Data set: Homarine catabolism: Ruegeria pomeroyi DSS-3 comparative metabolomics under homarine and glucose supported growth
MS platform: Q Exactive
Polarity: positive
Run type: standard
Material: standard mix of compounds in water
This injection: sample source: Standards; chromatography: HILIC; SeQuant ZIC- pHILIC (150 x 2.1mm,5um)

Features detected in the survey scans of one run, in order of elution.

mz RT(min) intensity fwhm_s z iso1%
170.1288 11.01 1.9e4 14 - -
157.0971 11.01 1.9e4 27 - -
108.0568 11.01 1.8e4 8 - -
189.0870 11.01 1.6e4 13 - -
81.0454 11.03 9.0e4 215 - -
147.0804 11.03 2.5e4 32 - -
140.0567 11.03 2.3e4 35 - -
126.0915 11.03 2.3e4 37 - -
164.0294 11.03 2.2e4 31 - -
142.1227 11.03 2.2e4 77 - -
84.0580 11.03 1.9e4 72 - -
215.0879 11.03 1.8e4 27 - -
180.1020 11.03 1.5e4 10 - -
724.0832 11.04 6.0e4 29 1 44
197.9808 11.04 3.3e4 30 - -
154.0443 11.04 2.5e4 68 - -
114.0552 11.04 1.8e4 17 - -
104.0373 11.06 1.9e4 21 - -
103.0587 11.06 1.6e4 20 - -
686.0988 11.07 1.5e5 28 - -
105.0743 11.07 1.4e5 10 - -
198.0429 11.07 7.4e4 28 - -
121.0627 11.07 4.1e4 13 - -
217.0129 11.07 2.4e4 21 - -
332.5617 11.09 1.1e5 28 2 34
240.1423 11.09 3.4e4 53 - -
179.1624 11.09 1.8e4 30 - -
106.0747 11.09 1.7e4 13 - -
95.0443 11.11 2.5e4 8 - -
128.1071 11.11 2.0e4 22 - -
165.0708 11.15 3.1e4 33 - -
162.1277 11.15 1.6e4 5 - -
143.0485 11.15 1.6e4 12 - -
708.0796 11.17 2.5e4 29 - -
139.1230 11.17 1.7e4 26 - -
235.1037 11.17 1.7e4 9 - -
106.0748 11.18 1.7e4 14 - -
147.9838 11.18 1.5e4 6 - -
141.0004 11.20 6.2e4 20 - -
277.0966 11.20 2.4e4 35 - -
216.0664 11.20 2.3e4 14 - -
160.0969 11.20 1.8e4 12 - -
132.1020 11.21 1.6e5 4 - -
124.0871 11.21 1.5e5 4 - -
126.1027 11.21 1.5e5 4 - -
95.0609 11.21 1.5e5 43 - -
143.0815 11.21 1.5e5 4 - -
103.0870 11.21 1.4e5 4 - -
140.0818 11.21 1.4e5 4 - -
138.0550 11.21 1.2e5 4 - -
109.0764 11.21 1.1e5 5 - -
113.0712 11.21 1.1e5 4 - -
127.0867 11.21 1.1e5 5 - -
122.0716 11.21 1.1e5 17 - -
126.0664 11.21 1.1e5 4 - -
117.0661 11.21 9.7e4 4 - -
85.0766 11.21 8.3e4 4 - -
145.0972 11.21 8.2e4 5 - -
131.0816 11.21 7.8e4 4 - -
128.0819 11.21 5.9e4 6 - -
150.1026 11.21 5.6e4 4 - -
146.0924 11.21 4.7e4 5 - -
100.0874 11.21 4.6e4 6 - -
152.0819 11.21 4.1e4 26 - -
367.0940 11.21 3.9e4 46 - -
141.0658 11.21 3.5e4 6 - -
268.1040 11.21 3.4e4 5 - -
153.0771 11.21 3.2e4 17 - -
113.1077 11.21 3.0e4 10 - -
188.1018 11.21 3.0e4 15 - -
101.1078 11.21 2.9e4 10 - -
130.0612 11.21 2.8e4 9 - -
176.1029 11.21 2.6e4 21 - -
336.3259 11.21 2.3e4 65 - -
103.0507 11.21 2.2e4 45 - -
457.1119 11.21 2.2e4 10 - -
195.0880 11.21 2.0e4 7 - -
159.1129 11.21 2.0e4 30 - -
131.1181 11.21 1.8e4 19 - -
119.0836 11.21 1.8e4 26 - -
204.1236 11.21 1.7e4 7 - -
98.0605 11.23 1.2e5 5 - -
231.9942 11.23 5.1e4 25 - -
232.9901 11.23 2.0e4 7 - -
121.0762 11.23 1.8e4 28 - -
140.0213 11.23 1.7e4 40 - -
167.1066 11.23 1.7e4 18 - -
246.0908 11.25 3.4e4 16 - -
187.1442 11.25 2.2e4 15 - -
258.0394 11.25 2.1e4 23 - -
420.3321 11.25 1.9e4 29 - -
158.0811 11.25 1.9e4 6 - -
127.0326 11.26 1.2e5 15 - -
261.1016 11.26 1.0e5 17 - -
246.1101 11.26 6.3e4 18 - -
308.0728 11.26 2.9e4 7 - -
441.1835 11.26 2.6e4 17 - -
154.1338 11.28 5.9e4 18 - -
201.1169 11.28 4.0e4 14 - -
521.1055 11.28 2.8e4 11 - -
218.9363 11.28 1.7e4 5 - -
243.0912 11.28 1.7e4 4 - -
182.0236 11.28 1.6e4 10 - -
244.0750 11.29 7.5e4 16 - -
247.1024 11.29 3.7e4 10 - -
288.1487 11.29 3.1e4 6 - -
456.2024 11.31 1.4e5 11 1 26
481.1666 11.31 8.5e4 9 1 20
105.0702 11.31 7.9e4 4 - -
184.0904 11.31 6.9e4 19 - -
231.0934 11.31 6.3e4 15 - -
274.0595 11.31 3.6e4 14 - -
63.0641 11.31 3.4e4 76 - -
308.0911 11.31 2.9e4 28 - -
293.0916 11.31 2.8e4 11 - -
112.0760 11.31 2.4e4 42 - -
170.1288 11.31 1.6e4 22 - -
459.1843 11.32 6.0e4 9 - -
122.0270 11.32 3.7e4 50 - -
199.1271 11.32 3.3e4 19 - -
384.3583 11.32 2.0e4 59 - -
275.1750 11.32 1.7e4 17 - -
216.0953 11.32 1.5e4 20 - -
87.0922 11.34 1.3e5 5 - -
198.0874 11.34 9.5e4 22 - -
185.0921 11.34 6.7e4 30 - -
232.1016 11.34 3.5e4 13 - -
391.1077 11.34 3.4e4 11 - -
245.0833 11.34 2.6e4 13 - -
136.0869 11.34 2.5e4 7 - -
228.0799 11.34 2.5e4 16 - -
170.0270 11.34 1.6e4 19 - -
217.1295 11.36 3.5e4 10 - -
290.1096 11.36 3.0e4 12 - -
478.1849 11.36 2.5e4 9 - -
256.1655 11.36 2.0e4 32 - -
123.9365 11.36 1.6e4 40 - -
115.1233 11.36 1.6e4 16 - -
265.0697 11.37 7.6e4 14 - -
438.2016 11.37 5.4e4 17 - -
233.1119 11.37 2.2e4 21 - -
175.1190 11.37 2.1e4 24 - -
60.0582 11.39 1.5e5 66 1 8
105.0702 11.39 9.3e4 5 - -
209.1034 11.39 6.9e4 27 - -
93.0452 11.39 6.6e4 33 - -
271.0777 11.39 6.1e4 17 - -
160.0737 11.39 5.0e4 9 - -
60.0674 11.39 3.0e4 27 - -
475.2025 11.39 1.7e4 8 - -
123.8916 11.39 1.6e4 63 - -
181.1084 11.40 1.6e5 30 - -
240.0533 11.40 6.7e4 30 - -
305.0911 11.40 6.0e4 27 - -
180.0768 11.40 2.6e4 29 - -
369.1258 11.40 2.4e4 11 - -
271.1035 11.40 2.4e4 28 - -
210.0584 11.40 2.2e4 61 - -
208.1697 11.40 2.1e4 78 - -
427.1258 11.40 1.8e4 10 - -
86.0970 11.40 1.8e4 54 - -
137.1074 11.40 1.6e4 8 - -
199.0407 11.42 1.0e5 33 - -
276.0146 11.42 3.1e4 34 - -
66.0346 11.42 2.4e4 92 - -
252.0456 11.42 1.9e4 32 - -
78.9563 11.42 1.6e4 11 - -
457.1117 11.42 1.5e4 4 - -
193.1335 11.42 1.5e4 13 - -
140.9591 11.42 1.4e4 6 - -
76.0400 11.43 9.2e4 34 - -
124.0413 11.43 8.2e4 21 - -
105.0702 11.43 7.5e4 42 - -
225.0720 11.43 3.0e4 26 - -
234.1851 11.43 1.9e4 22 - -
177.0588 11.45 8.4e4 32 - -
221.1131 11.45 2.8e4 30 - -
239.0514 11.45 2.1e4 14 - -
176.1030 11.45 2.0e4 6 - -
160.0967 11.46 1.8e4 6 - -
206.0400 11.48 7.3e4 25 - -
131.0564 11.48 1.9e4 9 - -
193.0949 11.48 1.8e4 13 - -
255.0288 11.48 1.6e4 9 - -
154.0862 11.48 1.5e4 18 - -
179.1260 11.49 2.3e4 56 - -
121.0762 11.49 2.2e4 63 - -
111.0394 11.49 2.1e4 31 - -
89.0351 11.49 2.1e4 16 - -
96.0561 11.49 2.1e4 40 - -
220.0192 11.51 6.4e4 30 - -
141.0004 11.51 6.2e4 13 - -
143.1543 11.51 1.9e4 78 - -
469.9380 11.51 1.6e4 5 - -
120.0907 11.53 2.0e4 25 - -
686.0973 11.53 1.7e4 17 - -
140.0566 11.53 1.7e4 23 - -
269.0768 11.53 1.6e4 4 - -
337.0673 11.54 2.2e4 25 - -
84.9118 11.54 1.9e4 14 - -
128.0707 11.56 2.6e4 18 - -
172.0968 11.56 2.1e4 61 - -
200.0415 11.56 1.9e4 30 - -
245.0782 11.56 1.7e4 11 - -
120.0559 11.56 1.5e4 13 - -
474.8936 11.57 1.8e4 18 - -
164.0153 11.59 2.2e4 21 - -
189.1234 11.61 3.2e4 15 - -
148.1120 11.61 2.1e4 27 - -
199.9755 11.61 1.8e4 23 - -
166.0710 11.61 1.5e4 16 - -
174.9978 11.62 3.8e4 19 - -
203.0460 11.62 2.8e4 28 - -
301.0497 11.62 2.0e4 15 - -
102.1282 11.64 1.3e5 34 - -
164.0375 11.64 1.9e4 25 - -
141.0409 11.65 6.1e4 33 - -
200.0320 11.65 2.9e4 11 - -
114.5587 11.65 2.0e4 8 - -
146.0811 11.65 1.5e4 10 - -
328.1865 11.65 1.5e4 9 - -
100.0248 11.65 1.5e4 16 - -
145.0689 11.67 1.1e5 31 - -
383.2537 11.67 2.4e4 14 - -
124.0060 11.67 2.0e4 4 - -
260.0376 11.67 1.7e4 13 - -
184.0015 11.69 8.5e4 26 - -
266.0989 11.69 2.1e4 25 - -
256.1657 11.69 1.6e4 8 - -
160.0967 11.69 1.5e4 9 - -
241.0494 11.70 2.0e4 13 - -
151.1311 11.70 1.8e4 23 - -
259.9503 11.70 1.5e4 17 - -
72.0451 11.72 1.4e5 15 - -
244.0601 11.72 3.7e4 24 - -
391.9605 11.72 2.4e4 53 - -
323.0758 11.72 1.6e4 12 - -
165.1387 11.72 1.6e4 6 - -
381.0771 11.72 1.5e4 5 - -
131.0816 11.73 8.0e4 13 - -
60.0674 11.73 2.9e4 61 - -
141.0373 11.73 2.4e4 10 - -
279.0678 11.73 2.1e4 20 - -
301.1062 11.73 1.8e4 9 - -
175.1190 11.73 1.7e4 10 - -
215.0880 11.73 1.7e4 23 - -
178.0587 11.73 1.6e4 46 - -
247.0539 11.73 1.6e4 11 - -
170.0269 11.73 1.6e4 22 - -
104.0908 11.73 1.5e4 5 - -
233.1119 11.73 1.5e4 6 - -
89.0603 11.73 1.5e4 22 - -
91.0523 11.75 4.0e4 14 - -
265.1028 11.75 3.9e4 8 - -
177.9934 11.75 3.3e4 25 - -
101.1077 11.75 2.7e4 13 - -
352.2593 11.75 2.5e4 53 - -
218.9364 11.75 1.8e4 29 - -
303.1372 11.75 1.7e4 12 - -
167.1067 11.75 1.7e4 14 - -
143.0109 11.75 1.5e4 13 - -
142.0334 11.76 8.5e4 26 - -
229.0853 11.76 2.6e4 8 - -
124.0064 11.78 1.2e5 6 - -
82.0144 11.78 3.9e4 42 - -
373.0852 11.78 2.9e4 29 - -
243.0260 11.78 2.0e4 20 - -
118.0625 11.78 1.9e4 18 - -
181.0642 11.78 1.7e4 21 - -
157.0641 11.78 1.5e4 19 - -
60.0582 11.80 1.7e5 45 - -
73.0767 11.80 1.2e5 4 - -
214.0112 11.80 1.2e5 36 - -
87.0923 11.80 1.1e5 5 - -
112.0396 11.80 7.9e4 33 - -
89.0715 11.80 7.2e4 4 - -
111.0920 11.80 5.1e4 6 - -
126.1027 11.80 3.0e4 11 - -
226.7786 11.80 2.0e4 59 - -
130.0612 11.80 1.8e4 29 - -
124.0588 11.80 1.7e4 12 - -
71.0611 11.80 1.6e4 14 - -
141.0005 11.81 6.7e4 25 - -
179.1260 11.81 2.3e4 8 - -
100.0761 11.83 1.1e5 24 - -
91.0296 11.83 6.6e4 44 - -
123.0113 11.83 2.9e4 30 - -
104.0373 11.83 1.9e4 64 - -
127.0868 11.84 4.8e4 22 - -
103.7956 11.84 2.4e4 11 - -
104.3475 11.84 2.1e4 8 - -
97.0653 11.84 1.8e4 24 - -
665.1196 11.86 6.3e4 22 1 25
686.0975 11.86 1.7e4 10 - -
78.9563 11.86 1.5e4 25 - -
68.0502 11.87 1.3e5 12 - -
213.9756 11.87 1.1e5 32 - -
105.0680 11.87 9.9e4 14 - -
82.0658 11.87 6.9e4 15 - -
182.0480 11.87 6.3e4 13 - -
187.0383 11.87 5.7e4 32 - -
79.0423 11.87 3.5e4 13 - -
172.0075 11.87 3.4e4 30 - -
229.9497 11.87 2.7e4 17 - -
397.2699 11.87 1.8e4 8 - -
91.0422 11.87 1.6e4 13 - -
332.5617 11.89 4.1e4 10 - -
211.0383 11.89 3.9e4 32 - -
335.0636 11.89 2.1e4 11 - -
102.0554 11.89 1.8e4 39 - -
94.5473 11.89 1.8e4 32 - -
104.0155 11.89 1.7e4 6 - -
255.0022 11.89 1.6e4 8 - -
162.1277 11.89 1.5e4 10 - -
216.9849 11.91 4.7e4 15 - -
242.0424 11.91 3.3e4 20 - -
104.0908 11.91 3.2e4 8 - -
536.1648 11.91 2.4e4 12 - -
106.0529 11.91 2.2e4 39 - -
129.0742 11.91 2.0e4 11 - -
243.2067 11.91 1.7e4 112 - -
191.9937 11.92 6.5e4 28 - -
294.9621 11.92 4.2e4 22 - -
582.0606 11.92 3.5e4 21 - -
171.0152 11.92 3.1e4 28 - -
290.0117 11.92 2.8e4 12 - -
104.1269 11.92 2.1e4 6 - -
278.2110 11.92 1.5e4 16 - -
94.0456 11.94 1.3e5 85 - -
128.1071 11.94 1.8e4 35 - -
235.0563 11.94 1.7e4 12 - -
195.0030 11.95 1.2e5 25 - -
272.9802 11.95 1.0e5 24 - -
350.9575 11.95 3.4e4 15 - -
322.0702 11.95 2.2e4 12 - -
219.0476 11.95 1.9e4 27 - -
474.8940 11.95 1.7e4 6 - -
124.0064 12.00 1.6e5 9 - -
250.9983 12.00 1.0e5 23 - -
148.0969 12.00 2.0e4 38 - -
277.0435 12.00 1.9e4 22 - -
352.9090 12.01 5.3e4 35 - -
274.9317 12.01 3.3e4 30 - -
134.0449 12.01 1.9e4 27 - -
241.1295 12.01 1.5e4 29 - -
140.0107 12.03 1.3e5 25 - -
242.2227 12.03 3.7e4 46 - -
313.9925 12.05 2.8e4 33 - -
328.9755 12.05 2.3e4 21 - -
264.9754 12.06 7.2e4 38 - -
178.0711 12.06 2.8e4 20 - -
174.0243 12.06 1.6e4 12 - -
132.0769 12.08 1.6e4 48 - -
73.0767 12.09 1.7e5 4 - -
111.0920 12.09 5.2e4 4 - -
368.8829 12.09 2.0e4 31 - -
129.1024 12.09 1.7e4 8 - -
266.9708 12.11 2.8e4 29 - -
235.0805 12.11 1.8e4 23 - -
268.1040 12.11 1.6e4 30 - -
105.0702 12.13 5.2e4 27 - -
261.1209 12.14 8.7e4 84 - -
138.0550 12.14 7.9e4 21 - -
311.9956 12.14 5.1e4 34 - -
631.0742 12.14 3.6e4 18 - -
117.0450 12.14 3.0e4 33 - -
405.0093 12.14 1.9e4 19 - -
646.0405 12.14 1.7e4 20 - -
163.0502 12.16 1.6e5 31 1 10
652.0537 12.16 4.9e4 22 - -
205.9850 12.16 4.5e4 19 - -
191.0143 12.16 3.7e4 17 - -
186.0762 12.16 2.9e4 19 - -
185.0558 12.16 2.3e4 35 - -
114.0553 12.16 1.5e4 105 - -
288.0291 12.18 6.6e4 37 - -
274.0341 12.18 4.3e4 33 - -
107.0607 12.18 3.0e4 51 - -
176.1030 12.18 2.7e4 29 - -
708.0479 12.18 2.4e4 19 - -
124.0064 12.19 1.7e5 10 - -
105.9961 12.19 1.7e4 29 - -
204.0867 12.21 7.6e4 20 - -
94.0292 12.21 4.8e4 32 - -
135.0554 12.21 3.0e4 31 - -
140.0342 12.21 2.8e4 24 - -
152.0376 12.21 1.8e4 23 - -
133.0615 12.21 1.6e4 61 - -
630.0720 12.23 1.3e5 23 - -
422.0357 12.23 2.0e4 21 - -
315.9913 12.23 1.9e4 33 - -
290.9056 12.23 1.9e4 29 - -
245.0785 12.23 1.7e4 102 - -
270.9639 12.26 4.0e4 22 - -
170.0333 12.26 2.1e4 27 - -
148.1121 12.26 1.7e4 117 - -
164.0069 12.26 1.6e4 44 - -
292.9463 12.28 2.8e4 19 - -
188.0319 12.28 2.6e4 29 - -
360.3236 12.28 1.7e4 49 - -
